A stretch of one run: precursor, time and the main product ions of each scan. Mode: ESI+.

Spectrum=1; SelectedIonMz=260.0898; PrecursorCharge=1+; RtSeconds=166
# Ion m/z  Relative
260.090  100
197.083  11
91.889  9
116.071  8
241.163  8
86.097  8
184.073  6
160.090  6
190.921  6
162.104  5
209.130  5
84.022  5
57.894  5
129.107  5
//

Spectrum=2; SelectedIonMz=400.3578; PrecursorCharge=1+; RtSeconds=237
# Ion m/z  Relative
400.358  100
147.066  2
129.055  2
101.060  1
111.044  1
383.266  1
382.884  1
121.102  1
71.086  1
55.055  1
98.097  1
147.117  1
100.974  1
58.905  1
74.100  1
100.935  1
//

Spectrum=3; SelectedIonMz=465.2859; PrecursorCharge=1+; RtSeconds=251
# Ion m/z  Relative
295.144  100
166.086  45
296.148  25
291.170  24
130.066  19
180.102  18
303.170  18
292.174  4
131.069  4
//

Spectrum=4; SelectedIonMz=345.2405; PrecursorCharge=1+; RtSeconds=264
# Ion m/z  Relative
345.240  100
285.196  17
80.948  6
284.201  5
89.060  5
147.055  4
90.977  4
286.199  4
146.060  4
219.077  4
291.196  2
91.890  2
229.179  2
206.068  2
120.950  2
259.221  2
164.968  2
113.917  2
//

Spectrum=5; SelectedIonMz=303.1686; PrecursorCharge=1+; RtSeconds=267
# Ion m/z  Relative
180.102  100
124.076  17
90.977  14
181.105  12
303.171  4
//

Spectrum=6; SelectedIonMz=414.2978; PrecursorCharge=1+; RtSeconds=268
# Ion m/z  Relative
414.298  100
91.889  6
119.086  6
332.256  5
210.120  5
271.205  4
90.977  4
95.085  4
159.117  4
179.865  4
167.017  4
81.070  4
202.819  4
251.951  4
77.968  4
121.101  4
89.060  3
73.970  3
//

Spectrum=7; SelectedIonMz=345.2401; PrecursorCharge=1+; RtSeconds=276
# Ion m/z  Relative
345.240  100
91.889  20
59.061  11
165.091  9
89.060  8
107.086  7
162.020  7
317.769  7
241.814  7
126.043  7
294.107  7
95.086  7
188.231  7
304.973  7
166.902  6
//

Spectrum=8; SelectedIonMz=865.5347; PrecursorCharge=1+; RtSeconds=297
# Ion m/z  Relative
80.948  100
473.241  25
437.264  13
82.945  12
474.244  7
473.324  5
475.238  4
//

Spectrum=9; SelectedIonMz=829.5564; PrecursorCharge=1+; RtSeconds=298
# Ion m/z  Relative
437.264  100
438.268  23
365.320  23
383.331  16
357.279  9
415.282  8
438.359  7
436.252  6
366.324  6
215.180  4
81.070  4
437.198  4
255.211  4
384.334  3
//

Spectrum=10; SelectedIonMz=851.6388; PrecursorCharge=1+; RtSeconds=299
# Ion m/z  Relative
459.345  100
460.348  29
91.889  16
416.287  12
661.864  10
656.123  10
612.656  9
613.537  9
589.209  9
362.441  8
412.155  8
280.967  8
264.260  8
229.950  7
53.973  7
171.896  7
//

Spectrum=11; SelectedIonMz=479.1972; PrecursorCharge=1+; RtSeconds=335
# Ion m/z  Relative
343.222  100
344.225  23
165.091  23
89.060  7
205.123  5
69.070  5
343.201  4
231.096  4
95.086  4
71.086  4
81.070  4
133.086  3
347.205  3
82.945  3
//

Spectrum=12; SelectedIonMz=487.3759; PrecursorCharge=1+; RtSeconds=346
# Ion m/z  Relative
487.376  100
421.270  43
91.889  19
90.977  14
80.948  12
434.830  7
373.447  7
89.060  7
131.872  6
247.917  6
97.083  6
58.932  5
67.100  4
53.055  4
//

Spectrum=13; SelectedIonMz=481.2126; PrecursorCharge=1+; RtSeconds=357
# Ion m/z  Relative
345.238  100
165.091  46
346.242  20
166.095  7
205.123  4
//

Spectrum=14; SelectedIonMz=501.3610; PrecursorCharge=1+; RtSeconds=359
# Ion m/z  Relative
501.356  100
89.060  7
90.977  5
374.990  5
91.889  5
316.789  5
462.888  5
140.858  5
303.953  5
343.074  5
197.813  4
154.934  4
164.083  4
196.063  4
57.070  4
71.086  4
//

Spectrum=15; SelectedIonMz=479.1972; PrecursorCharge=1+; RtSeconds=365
# Ion m/z  Relative
343.222  100
165.091  42
344.225  16
345.238  9
80.948  7
90.977  6
95.086  5
216.922  5
474.195  4
320.067  4
107.067  4
309.899  4
108.865  4
107.104  4
109.102  4
103.868  3
//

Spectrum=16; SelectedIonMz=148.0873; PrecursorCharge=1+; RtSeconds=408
# Ion m/z  Relative
67.029  100
148.087  95
107.061  50
108.068  36
105.070  30
66.034  22
122.071  20
123.965  16
124.968  14
108.056  14
140.082  11
109.076  9
125.071  8
81.045  8
80.948  7
82.053  7
130.087  7
108.065  6
//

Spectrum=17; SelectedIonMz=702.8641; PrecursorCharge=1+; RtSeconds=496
# Ion m/z  Relative
226.952  100
158.964  47
90.977  45
362.927  10
645.885  4
647.317  4
444.346  4
405.870  4
119.138  3
461.964  3
94.932  3
//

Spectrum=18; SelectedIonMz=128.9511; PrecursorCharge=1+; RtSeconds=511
# Ion m/z  Relative
87.004  100
113.964  60
96.009  11
86.007  8
77.999  8
111.969  5
88.953  3
//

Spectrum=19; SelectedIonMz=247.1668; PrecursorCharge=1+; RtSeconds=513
# Ion m/z  Relative
124.087  100
224.928  71
84.960  12
225.915  10
237.909  9
125.091  7
206.918  7
206.140  4
198.144  4
176.973  4
55.935  4
132.098  4
231.244  4
119.094  3
103.854  3
//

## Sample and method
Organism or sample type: Homo sapiens
Mass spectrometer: Q Exactive
Preparation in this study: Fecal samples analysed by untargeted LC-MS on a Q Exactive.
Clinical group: inflammatory bowel disease
Material: feces
Dataset: IBD Stool Samples Metabolomics
